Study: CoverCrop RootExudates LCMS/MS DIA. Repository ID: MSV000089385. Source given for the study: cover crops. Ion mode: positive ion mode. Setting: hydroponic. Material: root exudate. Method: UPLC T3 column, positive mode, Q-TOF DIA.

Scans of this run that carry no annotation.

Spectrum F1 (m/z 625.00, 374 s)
#MZ	Abundance
324.232	100.00
461.142	38.18
211.112	29.44
325.236	15.67
329.136	15.03
114.092	11.57
270.222	10.03
462.146	8.23
280.206	8.12
254.191	7.93
309.209	7.61
451.295	7.56
619.439	7.12
427.266	6.98
238.159	6.74
265.108	6.40
367.151	6.22
247.058	6.01
266.192	5.69
258.221	5.41
215.092	5.19
149.023	4.82
294.185	4.62
207.066	4.61
191.074	4.59
376.264	4.53
212.115	4.37
252.175	4.25
152.062	4.13
91.055	4.09
252.138	4.02
128.063	3.88
607.330	3.77
337.179	3.67
256.206	3.64
265.160	3.63

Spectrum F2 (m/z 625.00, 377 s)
#MZ	Abundance
324.232	100.00
211.112	23.46
325.235	22.36
461.141	19.03
254.190	8.49
114.091	7.16
222.128	7.06
238.159	5.90
152.107	5.72
252.175	5.59
258.221	4.70
363.219	4.37
378.243	4.31
266.193	4.21
337.178	3.89
268.207	3.83
270.221	3.83
462.145	3.82
212.115	3.73
207.066	3.72
265.107	3.45
152.062	3.27
215.093	3.17
292.189	3.15
353.172	3.05
247.058	2.86
149.023	2.76
153.070	2.71
281.115	2.57
196.089	2.39
124.112	2.36
477.300	2.34
326.239	2.31
607.327	2.31
574.323	2.25
91.054	2.22

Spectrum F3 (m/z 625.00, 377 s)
#MZ	Abundance
324.232	100.00
211.112	68.51
461.142	44.48
325.236	23.16
254.191	22.35
114.092	21.25
238.159	17.10
222.128	14.39
152.107	14.18
252.176	13.94
258.222	13.15
281.115	13.07
268.207	12.82
337.177	11.87
266.192	10.82
212.116	10.73
211.075	10.13
270.221	10.06
207.065	9.95
353.173	9.70
149.024	9.12
292.190	8.76
462.146	8.75
265.108	8.46
152.062	8.32
153.069	7.64
247.058	7.48
196.089	7.40
378.242	7.26
91.055	6.99
363.218	6.96
477.303	6.73
485.179	6.62
215.093	6.59
128.063	6.38
115.054	6.34

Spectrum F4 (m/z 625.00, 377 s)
#MZ	Abundance
211.112	100.00
324.232	63.87
461.141	56.98
254.190	31.45
114.091	30.03
281.115	23.83
211.075	23.46
258.222	21.61
268.207	19.89
337.178	18.63
238.159	18.20
222.128	17.86
207.065	17.50
149.024	17.40
266.193	16.98
212.115	14.61
270.221	14.58
252.175	14.55
353.172	13.87
325.236	13.60
367.151	13.37
352.227	13.00
152.062	12.73
265.108	12.03
152.107	11.72
462.146	11.56
196.089	11.38
153.069	11.07
453.116	10.76
477.302	10.45
247.059	10.35
215.093	9.65
91.055	9.61
205.100	9.47
128.062	9.44
339.158	9.25

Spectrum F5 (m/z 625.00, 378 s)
#MZ	Abundance
211.112	100.00
461.142	47.27
324.232	35.79
114.092	30.44
254.190	25.02
211.075	23.65
149.024	23.52
268.206	23.11
453.116	21.34
258.221	20.89
281.115	20.26
367.152	19.81
337.178	19.56
207.066	18.87
222.128	17.97
270.221	16.75
283.169	16.47
266.193	16.38
352.227	15.61
212.116	15.31
305.100	15.08
265.107	13.37
252.175	12.54
353.172	12.02
247.058	11.98
238.158	11.74
152.062	11.35
196.090	10.28
477.304	10.17
153.069	9.99
462.146	9.65
128.062	9.19
115.054	8.58
91.054	8.38
339.158	8.29
165.071	8.16

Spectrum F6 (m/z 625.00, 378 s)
#MZ	Abundance
211.112	100.00
283.169	45.87
453.116	34.28
461.142	34.18
268.207	33.57
114.092	28.20
149.024	26.78
324.232	21.91
305.099	21.79
258.222	21.25
254.191	20.51
207.066	19.32
337.177	18.79
270.222	18.65
367.151	18.63
222.128	17.25
212.116	15.89
265.108	15.72
266.192	15.21
211.074	13.87
352.227	13.32
353.173	12.47
281.115	10.80
247.058	10.71
152.062	10.58
252.175	10.42
477.302	9.56
284.172	9.50
253.124	9.09
196.088	9.06
242.191	9.03
238.158	8.44
115.055	8.23
153.069	8.10
165.071	7.97
128.063	7.56

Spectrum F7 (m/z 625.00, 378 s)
#MZ	Abundance
211.112	100.00
283.169	87.40
453.116	41.04
268.206	35.84
114.092	28.61
149.023	28.54
305.099	27.81
461.142	25.68
258.222	25.02
207.065	21.28
337.177	19.97
270.221	19.25
284.173	17.05
254.190	16.98
266.192	16.65
324.232	16.65
265.108	16.49
222.128	15.72
212.115	15.54
311.165	13.89
367.152	13.73
247.058	12.47
353.172	12.46
196.089	11.20
312.195	10.41
152.062	9.94
236.144	9.26
477.302	9.25
252.175	9.16
115.055	8.95
242.192	8.94
153.070	8.84
201.048	8.46
165.070	7.98
279.094	7.92
454.119	7.59

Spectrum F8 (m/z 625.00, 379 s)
#MZ	Abundance
283.169	100.00
211.112	82.18
453.116	30.74
258.222	23.74
268.207	23.71
114.092	23.38
149.024	23.25
312.194	21.97
305.100	20.57
284.173	19.87
337.178	17.91
207.066	16.59
254.190	15.88
270.221	15.86
461.142	15.49
311.164	14.94
266.192	14.12
265.108	12.88
212.116	12.73
353.172	11.55
324.232	10.60
222.127	10.58
236.143	10.35
247.059	10.10
418.331	9.25
152.062	8.47
269.178	8.42
196.088	7.89
477.303	7.86
252.176	7.80
313.193	7.49
115.055	7.20
153.069	7.14
128.063	7.12
367.152	7.09
607.327	7.07

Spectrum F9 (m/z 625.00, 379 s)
#MZ	Abundance
283.170	100.00
211.112	80.27
312.195	35.45
258.222	27.83
453.116	22.61
114.092	22.03
284.174	19.46
149.023	18.32
254.191	18.30
268.207	16.11
337.177	15.87
266.192	14.84
311.165	14.82
269.178	14.39
305.100	14.31
270.222	14.10
418.331	14.10
461.142	13.40
207.066	13.11
212.115	13.09
353.173	12.66
265.108	12.59
236.144	9.63
313.195	9.53
607.329	9.34
324.232	8.76
152.062	8.61
254.154	8.61
196.089	8.39
297.175	8.21
252.174	8.18
222.128	7.99
115.054	7.67
247.059	7.28
477.303	7.10
253.124	6.87

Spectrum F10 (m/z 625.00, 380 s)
#MZ	Abundance
211.112	100.00
283.169	89.01
312.196	49.93
258.222	41.38
410.269	37.50
254.190	27.95
114.092	26.66
266.192	20.20
269.178	19.52
337.178	18.58
461.142	18.25
453.116	18.19
270.222	17.47
149.024	16.80
284.174	16.60
353.173	16.28
418.330	15.99
212.116	15.47
207.066	14.87
416.316	14.04
313.196	13.90
311.165	13.70
265.108	13.23
297.174	12.84
252.175	12.01
268.208	11.67
305.099	11.10
411.274	10.97
236.143	10.71
254.154	10.60
152.062	10.21
196.089	10.01
607.328	9.80
128.063	9.72
153.069	9.12
324.233	9.09

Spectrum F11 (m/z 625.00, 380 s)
#MZ	Abundance
410.269	100.00
211.112	81.74
283.169	41.36
312.195	35.18
258.222	34.74
411.273	27.71
254.191	25.73
114.092	24.83
266.192	18.93
416.316	18.38
495.257	15.75
270.221	15.62
461.142	15.48
252.175	15.26
149.024	14.97
353.172	13.89
207.066	13.54
269.178	12.63
453.116	12.59
265.108	12.52
212.115	12.34
493.169	12.02
337.177	11.39
364.264	10.06
418.330	9.98
353.228	9.78
313.194	9.21
607.328	8.63
440.353	8.45
152.062	7.88
297.173	7.70
253.122	7.60
324.233	7.52
268.208	7.47
305.100	7.40
477.302	7.24

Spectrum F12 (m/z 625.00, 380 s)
#MZ	Abundance
410.269	100.00
211.112	39.82
411.272	28.08
495.257	18.47
258.222	15.50
149.024	15.48
114.092	13.33
254.191	12.71
266.192	10.98
493.168	10.83
207.066	10.22
312.196	9.90
364.263	9.87
416.316	9.62
270.222	9.08
252.174	9.06
265.107	8.53
453.117	7.87
353.172	7.79
283.169	7.71
461.142	7.18
212.116	6.64
301.180	5.98
305.100	4.68
607.329	4.48
440.351	4.47
268.208	4.31
353.229	4.17
496.261	4.09
253.122	4.08
280.206	4.02
521.329	3.99
91.054	3.84
313.191	3.83
201.048	3.73
352.228	3.73
